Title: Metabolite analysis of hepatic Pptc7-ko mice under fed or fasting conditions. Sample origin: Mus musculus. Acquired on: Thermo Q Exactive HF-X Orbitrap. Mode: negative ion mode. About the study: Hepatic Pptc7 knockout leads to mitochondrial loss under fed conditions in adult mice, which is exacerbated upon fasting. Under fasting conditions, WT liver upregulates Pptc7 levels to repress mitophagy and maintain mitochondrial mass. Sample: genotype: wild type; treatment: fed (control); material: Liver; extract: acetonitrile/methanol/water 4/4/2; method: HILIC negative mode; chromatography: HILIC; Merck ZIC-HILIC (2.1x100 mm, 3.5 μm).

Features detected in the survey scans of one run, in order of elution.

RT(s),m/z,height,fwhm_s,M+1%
141,97.003,1.8e6,10,-
141,295.042,7.0e5,21,-
141,765.525,4.8e5,21,-
142,131.034,2.4e6,8,-
142,183.015,1.4e6,13,12
142,119.975,2.6e6,12,-
142,142.014,9.2e5,33,-
142,146.907,8.7e5,11,-
143,233.978,5.2e5,22,-
143,276.943,5.2e5,20,-
143,85.003,1.7e6,4,-
143,210.025,9.0e5,11,-
144,515.055,6.2e5,9,-
144,255.047,5.0e5,33,-
144,514.501,7.9e5,18,31
144,107.035,5.6e5,23,-
144,336.963,5.4e5,21,-
145,116.024,1.6e6,48,-
146,91.029,8.0e5,8,-
146,183.006,5.4e5,12,-
147,129.018,2.0e6,3,-
147,330.089,9.0e5,14,-
147,514.080,5.4e5,15,-
147,612.260,4.9e5,12,-
149,114.935,2.1e6,6,-
150,398.132,6.5e5,22,-
150,599.262,1.3e6,13,39
151,514.069,5.4e5,6,45
152,213.037,7.3e5,27,-
152,131.034,2.1e6,8,-
152,124.001,2.0e6,25,-
152,370.100,5.8e5,9,-
152,125.899,5.6e5,35,-
153,513.530,9.8e5,3,32
154,114.935,2.0e6,2,-
154,208.934,1.7e6,25,-
154,119.946,1.2e6,28,-
154,91.029,9.4e5,3,-
155,116.024,1.4e6,3,-
155,130.956,6.7e5,16,-
156,135.970,2.5e6,26,-
156,91.029,8.3e5,2,-
156,113.023,5.7e5,25,-
156,122.975,4.2e6,67,-
156,123.901,1.1e6,50,-
156,112.998,5.7e5,12,-
158,202.033,4.7e5,21,-
159,118.058,6.9e5,27,-
160,186.113,5.3e5,12,-
161,114.935,2.2e6,10,-
162,512.268,2.6e6,48,28
162,361.202,6.5e5,17,24
163,136.006,1.6e6,19,-
164,163.017,3.0e6,19,-
164,276.969,1.1e6,21,-
164,555.272,7.8e5,20,-
165,313.931,8.7e5,65,-
165,91.029,8.5e5,4,-
165,116.024,1.4e6,11,-
166,113.021,5.5e5,22,-
167,185.006,6.4e5,22,-
169,122.021,5.8e5,20,-
170,140.985,6.1e5,11,-
171,116.024,1.4e6,7,-
173,124.001,2.0e6,32,-
176,157.012,9.3e5,15,-
176,91.029,8.4e5,7,-
179,111.019,1.7e6,10,-
179,119.975,2.3e6,12,-
182,347.073,2.7e6,14,-
182,140.907,6.6e5,11,-
182,154.876,6.3e5,11,-
182,146.849,5.8e5,11,-
182,201.113,8.7e5,16,-
183,85.003,1.7e6,37,-
183,91.029,9.0e5,6,-
183,110.024,2.3e6,8,-
183,281.036,7.4e5,29,-
184,96.019,5.3e5,20,-
184,85.003,1.6e6,5,-
184,175.024,1.1e6,47,-
184,171.051,7.3e5,19,-
185,116.024,1.6e6,39,-
186,114.935,2.1e6,242,-
187,299.037,7.1e5,24,-
187,885.550,4.7e5,67,-
188,371.207,3.1e6,26,21
188,217.034,2.4e6,24,11
188,92.024,2.0e6,17,6
188,220.008,1.8e6,24,-
188,380.104,5.9e5,16,-
188,483.085,4.9e5,15,-
190,379.100,4.0e6,15,-
190,85.003,1.8e6,18,-
190,275.059,1.4e6,18,15
190,293.051,1.3e6,20,-
190,401.082,1.2e6,16,20
190,136.027,1.2e6,22,-
191,135.970,2.3e6,60,-
191,92.024,2.2e6,7,-
191,119.975,2.2e6,7,-
191,91.029,8.3e5,3,-
192,112.051,1.1e6,6,-
196,347.047,7.5e5,23,-
196,341.039,4.9e5,22,-
196,331.078,3.3e6,13,10
196,487.131,2.5e6,10,21
196,279.039,2.2e6,30,-
196,119.975,2.0e6,5,-
196,509.113,9.6e5,12,20
196,333.094,8.1e5,22,-
196,407.068,7.6e5,22,-
196,458.983,6.5e5,14,-
196,328.039,6.1e5,13,-
196,244.059,5.7e5,18,-
196,208.028,5.0e5,26,-
197,110.024,4.0e6,19,6
197,115.039,1.5e6,20,-
197,152.034,1.2e6,22,-
197,140.034,9.6e5,21,-
197,462.955,6.4e5,18,-
198,200.056,1.5e6,23,13
198,122.024,4.7e5,11,-
198,242.817,7.2e5,15,-
199,84.950,2.7e6,103,-
199,303.029,1.0e6,21,-
199,111.019,2.9e6,23,-
199,82.029,1.1e6,25,-
201,243.304,4.9e5,8,-
203,169.011,1.1e6,30,-
203,245.077,1.6e6,14,11
204,119.975,2.0e6,22,-
204,124.001,1.7e6,6,-
206,91.029,8.7e5,4,-
206,260.974,4.8e5,30,-
208,171.985,8.8e5,30,-
208,179.996,5.9e5,25,-
209,255.088,8.0e5,17,-
209,149.045,5.5e5,22,-
209,357.221,5.3e5,29,-
211,112.051,2.4e6,23,5
212,209.066,5.1e5,21,-
212,197.042,4.7e5,27,-
213,115.039,2.1e6,19,7
216,164.057,5.8e5,22,-
216,222.026,1.2e6,38,-
219,140.985,2.9e6,19,-
220,116.024,1.5e6,19,-
220,516.281,5.6e5,9,-
221,91.029,9.7e5,13,-
223,594.787,4.9e5,106,-
224,596.288,6.1e5,32,37
224,119.975,1.8e6,10,-
225,249.007,5.5e5,15,-
226,332.073,8.6e5,29,-
227,85.003,1.7e6,23,-
227,196.028,5.1e5,33,-
228,214.021,2.4e6,27,7
229,91.029,9.2e5,3,-
231,137.035,2.5e6,28,-
231,150.905,1.6e6,11,-
231,151.144,1.1e6,22,-
231,85.003,1.7e6,5,-
231,329.099,5.5e5,26,-
231,270.125,5.0e5,12,-
233,210.103,2.1e6,13,17
234,117.045,2.4e6,13,9
234,124.001,1.9e6,34,-
234,116.024,1.5e6,10,-
234,93.008,1.2e6,46,-
235,140.907,6.1e5,30,-
235,154.876,5.5e5,30,-
235,231.943,4.7e5,97,-
238,119.975,1.7e6,33,-
239,150.992,4.9e5,8,-
242,325.041,2.9e6,21,-
242,124.001,1.9e6,6,-
243,87.008,2.2e6,3,-
243,150.991,6.1e5,8,-
243,151.148,4.9e5,8,-
243,152.023,1.6e6,25,-
243,108.019,1.4e6,25,-
244,151.060,5.2e5,8,-
245,116.024,1.5e6,6,8
245,150.992,5.1e5,4,-
246,85.003,1.8e6,22,-
246,91.029,1.0e6,12,-
247,124.001,1.8e6,9,-
248,206.082,6.3e5,54,-
251,91.029,8.9e5,7,-
254,411.193,6.8e5,55,-
257,135.970,2.1e6,22,-
257,138.055,9.2e5,47,-
258,116.024,1.6e6,17,-
260,91.029,8.8e5,6,-
263,87.008,1.7e6,8,-
264,91.029,9.0e5,6,-
266,116.024,1.5e6,6,-
267,103.106,6.7e5,12,-
267,102.971,1.1e6,16,-
